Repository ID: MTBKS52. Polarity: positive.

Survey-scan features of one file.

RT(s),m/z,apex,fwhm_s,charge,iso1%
465,279.092,1.6e1,6,-,-
465,115.967,2.0e1,23,-,-
466,100.506,1.0e1,4,-,-
466,113.014,8.7e0,10,-,-
467,171.997,2.3e1,6,-,-
469,159.966,1.5e1,4,-,-
469,112.519,9.1e0,4,-,-
470,143.959,1.1e1,11,-,-
470,117.964,9.1e0,3,-,-
470,110.018,2.6e1,30,-,-
471,113.020,9.1e0,8,-,-
472,139.989,2.3e1,8,-,-
474,303.885,1.4e1,6,-,-
475,549.311,3.2e1,3,-,-
475,487.226,1.6e1,3,-,-
475,114.970,1.3e1,4,-,-
475,156.969,1.1e1,8,-,-
476,154.992,2.5e1,23,-,-
477,186.958,4.7e1,7,-,-
477,112.961,1.3e1,4,-,-
477,113.012,1.0e1,3,-,-
477,145.929,1.1e1,4,-,-
477,236.941,9.1e0,7,-,-
478,158.000,1.2e1,5,-,-
479,241.887,2.0e1,4,-,-
479,115.966,1.8e1,9,-,-
479,638.239,2.0e1,9,-,-
479,550.307,1.7e1,3,-,-
480,607.306,1.3e1,3,-,-
480,258.889,1.2e1,5,-,-
483,145.936,1.0e1,7,-,-
484,577.148,1.0e1,5,-,-
484,375.091,9.1e0,3,-,-
485,159.968,1.6e1,11,-,-
485,112.514,1.1e1,3,-,-
485,171.998,1.6e1,4,-,-
486,100.510,2.0e1,15,-,-
487,102.093,9.1e0,4,-,-
487,172.002,1.7e1,4,-,-
488,505.229,4.6e1,4,-,-
488,393.108,2.6e1,7,-,-
489,557.160,1.4e1,3,-,-
489,184.985,1.3e1,5,-,-
489,111.984,2.8e1,9,-,-
490,169.980,2.4e1,36,-,-
492,143.958,1.2e1,7,-,-
492,258.891,1.2e1,6,-,-
493,156.967,1.3e1,5,-,-
493,117.963,1.1e1,4,-,-
494,158.004,9.1e0,7,-,-
495,140.999,1.3e1,4,-,-
495,228.192,1.1e1,4,-,-
495,112.516,1.1e1,6,-,-
495,139.993,1.8e1,3,-,-
496,154.995,2.5e1,4,-,-
496,114.972,9.1e0,8,-,-
497,184.988,1.6e1,4,-,-
499,258.890,1.4e1,7,-,-
499,159.963,1.7e1,7,-,-
499,112.964,1.3e1,5,-,-
499,130.008,1.2e1,4,-,-
499,236.937,9.1e0,3,-,-
500,228.202,1.3e1,5,-,-
501,115.967,2.3e1,30,-,-
502,115.962,1.4e1,4,-,-
502,158.006,1.4e1,4,-,-
503,111.985,2.7e1,7,-,-
503,145.934,1.3e1,5,-,-
504,139.991,1.6e1,3,-,-
506,154.997,2.5e1,7,-,-
506,117.935,1.0e1,3,-,-
506,186.961,4.9e1,9,-,-
506,126.958,9.1e0,5,-,-
507,182.984,1.7e1,6,-,-
507,156.971,1.5e1,7,-,-
508,145.939,1.4e1,4,-,-
508,117.962,9.0e0,9,-,-
508,145.925,8.7e0,4,-,-
509,154.991,2.8e1,7,-,-
509,153.985,1.1e1,3,-,-
512,158.004,1.3e1,4,-,-
513,159.967,1.2e1,4,-,-
513,111.521,1.4e1,10,-,-
514,112.959,1.8e1,8,-,-
514,113.016,9.1e0,3,-,-
515,265.103,1.4e1,6,-,-
517,154.991,2.4e1,6,-,-
517,159.964,1.3e1,3,-,-
517,139.025,1.1e1,4,-,-
518,111.984,3.0e1,43,-,-
519,114.968,1.3e1,5,-,-
519,165.984,1.0e1,11,-,-
520,182.981,2.1e1,3,-,-
520,115.964,1.7e1,8,-,-
520,139.993,1.9e1,13,-,-
520,130.007,1.0e1,6,-,-
521,171.994,1.3e1,14,-,-
521,110.017,2.3e1,4,-,-
521,126.964,8.9e0,8,-,-
522,184.988,1.6e1,3,-,-
